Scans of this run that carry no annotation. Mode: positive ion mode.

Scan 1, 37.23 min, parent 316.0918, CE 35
{"MZ": [133.0740, 151.0069, 159.9068, 224.0169, 255.1748, 256.2174, 261.0767, 270.2565, 275.0604, 279.1360, 280.3014, 284.2818, 286.0005, 288.2795, 294.9595, 296.2143, 298.1639, 307.3177],
 "I": [8, 7, 5, 11, 7, 8, 42, 5, 11, 9, 15, 5, 7, 5, 8, 10, 100, 10]}

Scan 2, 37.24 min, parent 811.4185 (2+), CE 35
{"MZ": [666.0930, 679.8032, 680.5721, 722.6902, 736.5834, 737.4448, 787.8773, 788.5698, 793.1273, 794.1192, 802.0889, 994.3694, 1065.4198, 1066.4937, 1164.5804, 1165.6079, 1221.6002, 1222.6174],
 "I": [11, 35, 28, 11, 100, 20, 11, 12, 7, 4, 4, 3, 6, 4, 19, 11, 7, 6]}

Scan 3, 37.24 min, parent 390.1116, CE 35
{"MZ": [164.9794, 267.1970, 270.0964, 274.0735, 292.9739, 308.0139, 321.8492, 335.0333, 344.1468, 347.1320, 349.1255, 361.9964, 371.2644, 372.1991, 373.1963, 375.0989, 375.9911, 383.0420],
 "I": [20, 13, 13, 16, 13, 83, 13, 17, 26, 18, 20, 28, 100, 64, 16, 17, 33, 18]}

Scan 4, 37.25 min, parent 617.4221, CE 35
{"MZ": [207.1447, 209.1900, 221.2083, 225.2236, 233.1223, 299.1434, 391.4316, 507.3460, 511.3282, 525.3494, 581.4531, 598.9481, 599.5832],
 "I": [4, 3, 13, 4, 4, 4, 3, 3, 3, 100, 6, 5, 21]}

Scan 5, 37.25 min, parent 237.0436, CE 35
{"MZ": [86.0980, 87.0977, 166.1019],
 "I": [100, 64, 10]}

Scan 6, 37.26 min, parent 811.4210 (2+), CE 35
{"MZ": [665.8036, 666.5277, 680.1242, 680.9432, 722.6917, 727.6434, 736.2840, 737.0201, 788.1684, 789.1160, 792.7689, 793.6122, 801.6791, 1065.4904, 1164.5422, 1165.5408, 1221.5271, 1222.5469],
 "I": [9, 14, 79, 16, 23, 8, 87, 100, 34, 8, 6, 11, 9, 13, 27, 15, 12, 7]}

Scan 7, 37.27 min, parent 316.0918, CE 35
{"MZ": [105.9114, 133.0379, 150.9270, 161.1371, 208.0583, 234.2869, 259.0287, 260.9331, 273.1260, 275.0432, 280.3367, 288.2606, 292.9905, 293.8006, 296.1187, 298.2081, 301.2579, 307.2677],
 "I": [13, 12, 9, 9, 8, 10, 11, 66, 21, 24, 19, 21, 17, 9, 7, 100, 21, 14]}

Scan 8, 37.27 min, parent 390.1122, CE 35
{"MZ": [151.0070, 164.0027, 165.0856, 180.1013, 207.1025, 217.1694, 308.0695, 321.9651, 333.2808, 343.3128, 344.1341, 346.2465, 354.2217, 367.0472, 371.4294, 372.3086, 375.0429, 376.0106],
 "I": [15, 20, 28, 15, 16, 15, 100, 20, 15, 19, 21, 25, 25, 23, 74, 98, 33, 37]}

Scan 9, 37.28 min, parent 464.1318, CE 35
{"MZ": [193.0272, 195.0939, 196.1552, 208.0930, 209.0542, 299.1595, 361.4377, 372.3593, 378.3936, 383.1096, 403.1806, 418.1709, 420.0229, 423.0058, 424.2052, 428.1498, 446.3075, 454.8125],
 "I": [18, 61, 13, 21, 13, 13, 14, 17, 18, 15, 13, 58, 30, 57, 13, 44, 100, 27]}

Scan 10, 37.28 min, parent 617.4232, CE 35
{"MZ": [207.1903, 209.1708, 221.2285, 225.1523, 233.1023, 299.2985, 364.2604, 391.1914, 511.3163, 525.3012, 581.3295, 598.7632, 599.4440],
 "I": [4, 4, 12, 4, 4, 3, 3, 4, 3, 100, 7, 5, 19]}

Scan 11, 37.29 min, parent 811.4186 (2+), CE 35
{"MZ": [665.9055, 666.6513, 679.8448, 680.5725, 722.6711, 736.3912, 737.0718, 788.1448, 789.1066, 793.3692, 794.2373, 801.7742, 1065.5004, 1066.5282, 1164.5582, 1165.5325, 1221.6390, 1222.6796],
 "I": [11, 8, 44, 42, 20, 91, 100, 31, 7, 17, 9, 7, 14, 8, 26, 15, 13, 7]}

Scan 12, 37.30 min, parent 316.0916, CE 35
{"MZ": [133.1622, 133.9314, 151.0080, 169.1221, 202.0844, 218.1382, 223.0928, 224.1244, 251.0161, 255.2648, 261.0190, 270.2018, 274.6974, 280.2274, 284.1053, 287.9639, 298.2549, 308.1649],
 "I": [12, 9, 10, 7, 9, 7, 9, 18, 7, 16, 58, 8, 23, 11, 10, 20, 100, 19]}

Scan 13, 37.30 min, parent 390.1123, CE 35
{"MZ": [165.1481, 215.0552, 278.2123, 282.2856, 293.1875, 308.0334, 315.1304, 341.9146, 344.3185, 349.0347, 353.7674, 362.2359, 371.2680, 372.2542, 373.2129, 375.0671, 376.0488, 388.3598],
 "I": [21, 10, 13, 16, 10, 100, 15, 13, 9, 22, 12, 12, 45, 68, 18, 40, 52, 18]}

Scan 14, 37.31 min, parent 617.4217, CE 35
{"MZ": [221.1873, 225.1552, 287.3260, 299.3172, 364.3806, 507.3444, 525.3793, 581.3598, 599.3954],
 "I": [13, 4, 3, 4, 4, 3, 100, 10, 22]}

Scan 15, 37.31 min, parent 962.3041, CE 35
{"MZ": [289.1812, 360.0571, 473.0521, 572.1622, 727.2668, 735.1299, 745.9667, 783.2961, 817.3693, 834.3192, 836.2634, 839.8802, 846.4893, 847.7396, 879.3738, 880.3906, 905.7729, 917.1879],
 "I": [4, 17, 25, 40, 6, 9, 11, 5, 26, 11, 12, 6, 47, 7, 100, 10, 4, 71]}

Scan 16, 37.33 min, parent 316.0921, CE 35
{"MZ": [133.0977, 151.0817, 174.1350, 238.0158, 245.2732, 256.2501, 258.2499, 261.0948, 270.0147, 273.0693, 275.0087, 282.8998, 287.2538, 288.3070, 294.9808, 298.3354, 307.1570, 308.1655],
 "I": [6, 10, 8, 6, 6, 6, 6, 45, 8, 17, 7, 6, 6, 6, 8, 100, 10, 14]}

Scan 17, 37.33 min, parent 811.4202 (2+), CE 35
{"MZ": [666.0544, 679.8610, 680.5759, 722.6025, 728.1254, 736.6191, 737.5425, 787.8461, 788.6824, 793.2086, 794.1337, 801.7435, 1065.5330, 1066.5421, 1164.5652, 1165.5553, 1221.5586, 1222.6202],
 "I": [13, 29, 23, 13, 4, 100, 16, 9, 12, 6, 4, 7, 7, 4, 16, 10, 6, 4]}

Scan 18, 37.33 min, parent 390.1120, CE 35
{"MZ": [165.0606, 287.2324, 308.1466, 322.1902, 332.6654, 334.0923, 336.9961, 344.2300, 349.1723, 354.3313, 357.4292, 358.0520, 371.2428, 372.2429, 375.1809, 376.0505, 385.9704, 386.9544],
 "I": [15, 14, 63, 26, 16, 17, 21, 24, 24, 18, 14, 24, 33, 100, 40, 47, 19, 14]}

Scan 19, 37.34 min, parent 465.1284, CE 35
{"MZ": [273.2576, 373.3883, 392.2171, 394.1839, 408.1358, 410.0914, 419.0131, 420.6930, 423.3517, 424.0357, 440.0691, 446.0068, 446.7981, 447.5215, 449.2804, 450.1526, 455.1967, 459.2787],
 "I": [26, 19, 26, 28, 19, 20, 42, 49, 55, 45, 32, 25, 100, 74, 64, 22, 37, 38]}

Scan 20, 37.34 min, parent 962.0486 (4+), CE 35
{"MZ": [360.0526, 473.0202, 572.1314, 817.4260, 836.2531, 846.4167, 879.4786, 917.1656, 1003.8358, 1037.5791, 1085.9622, 1091.9771, 1118.3639, 1119.1991, 1124.9872, 1162.6216, 1209.3291, 1308.3724],
 "I": [9, 11, 11, 8, 7, 25, 42, 30, 27, 21, 10, 100, 8, 7, 73, 17, 9, 9]}

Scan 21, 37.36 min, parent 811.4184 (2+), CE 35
{"MZ": [666.1071, 680.1368, 680.9499, 722.4639, 723.1838, 736.5756, 737.5229, 787.8766, 788.5731, 793.2625, 794.0637, 801.8184, 994.4797, 1065.5203, 1164.6414, 1165.6735, 1221.5610, 1222.6731],
 "I": [15, 43, 12, 6, 6, 100, 20, 10, 15, 6, 6, 7, 5, 7, 17, 9, 6, 5]}

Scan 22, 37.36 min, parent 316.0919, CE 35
{"MZ": [151.1085, 161.1781, 176.1753, 204.0603, 219.1451, 228.1764, 259.0499, 260.9854, 271.0930, 273.2262, 275.1701, 279.2988, 280.3069, 284.2744, 285.1592, 287.0804, 292.1500, 298.2487],
 "I": [10, 6, 8, 5, 7, 5, 5, 38, 10, 7, 13, 5, 15, 5, 7, 6, 6, 100]}

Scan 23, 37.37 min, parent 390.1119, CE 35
{"MZ": [136.8637, 178.0556, 298.0807, 307.9775, 317.1566, 319.8427, 335.2169, 346.1419, 349.2646, 353.2896, 359.3141, 362.2327, 367.9597, 371.4463, 372.2514, 375.0701, 380.7049, 386.0640],
 "I": [9, 9, 16, 100, 11, 12, 17, 24, 22, 14, 13, 13, 11, 54, 57, 23, 19, 9]}

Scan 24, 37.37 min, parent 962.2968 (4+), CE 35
{"MZ": [360.0646, 472.9641, 572.1580, 817.3742, 836.1755, 846.4264, 879.3853, 917.0524, 1003.8625, 1037.5308, 1085.8146, 1091.9323, 1096.0894, 1118.3317, 1119.0817, 1124.9369, 1162.7021, 1209.3789],
 "I": [10, 11, 8, 12, 6, 15, 41, 26, 23, 14, 12, 100, 10, 10, 10, 63, 16, 13]}

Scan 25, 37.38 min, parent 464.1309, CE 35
{"MZ": [154.9658, 194.2474, 195.1514, 209.2563, 295.0939, 351.9194, 371.4382, 400.2871, 423.1503, 427.6662, 439.6541, 443.7102, 444.3692, 445.2512, 446.2497, 448.6584, 454.9572, 455.9209],
 "I": [11, 16, 36, 34, 12, 10, 15, 14, 24, 19, 10, 10, 9, 38, 100, 22, 24, 11]}

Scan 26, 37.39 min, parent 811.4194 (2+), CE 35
{"MZ": [665.7783, 666.5236, 680.1414, 681.0441, 722.3632, 723.1666, 727.6495, 736.5622, 737.4729, 788.1420, 789.0496, 793.5568, 801.5942, 1065.4338, 1164.6069, 1165.5453, 1221.5691, 1222.5547],
 "I": [8, 8, 51, 8, 8, 8, 5, 100, 17, 17, 5, 10, 6, 7, 14, 12, 6, 4]}

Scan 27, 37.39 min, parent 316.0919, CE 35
{"MZ": [133.1402, 172.9541, 215.7820, 224.1783, 255.1780, 260.2805, 261.0391, 272.7380, 273.3388, 274.8448, 276.1867, 280.1626, 286.2313, 298.2839, 300.9567, 307.0994, 308.2077, 314.0154],
 "I": [12, 5, 5, 10, 8, 8, 27, 9, 9, 5, 5, 5, 13, 100, 8, 15, 6, 6]}

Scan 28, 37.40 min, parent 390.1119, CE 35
{"MZ": [165.1507, 262.1059, 297.2557, 297.9674, 308.1403, 317.1589, 321.1939, 322.1203, 335.0889, 344.0334, 348.3694, 349.2009, 364.1463, 371.2802, 372.2445, 375.0720, 375.9554, 380.7754],
 "I": [14, 25, 13, 33, 92, 30, 20, 27, 23, 41, 17, 52, 22, 45, 100, 43, 17, 19]}

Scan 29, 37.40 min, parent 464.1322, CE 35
{"MZ": [194.0615, 195.0373, 308.0614, 316.7515, 370.8530, 408.9642, 419.2100, 422.7918, 423.7324, 427.7317, 434.0779, 435.3945, 445.5096, 446.4839, 449.0684, 451.6616, 453.5369, 455.0100],
 "I": [23, 18, 12, 8, 21, 18, 25, 100, 14, 18, 16, 21, 22, 55, 32, 9, 12, 10]}

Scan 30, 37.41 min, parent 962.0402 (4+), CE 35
{"MZ": [473.1154, 572.1830, 817.0190, 846.2384, 879.2454, 916.9768, 1003.6673, 1037.4685, 1085.6536, 1091.6908, 1092.6958, 1096.0673, 1118.6160, 1124.6851, 1125.5792, 1162.4872, 1209.3407, 1268.8910],
 "I": [15, 22, 11, 9, 50, 48, 41, 18, 14, 100, 12, 12, 27, 65, 9, 13, 19, 9]}

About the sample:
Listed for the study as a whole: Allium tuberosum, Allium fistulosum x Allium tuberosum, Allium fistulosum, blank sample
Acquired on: LTQ-FT (Thermo Fisher Scientific)
Sample: cultivar: Kinumidori; tissue: leaf; organism: Allium tuberosum
Data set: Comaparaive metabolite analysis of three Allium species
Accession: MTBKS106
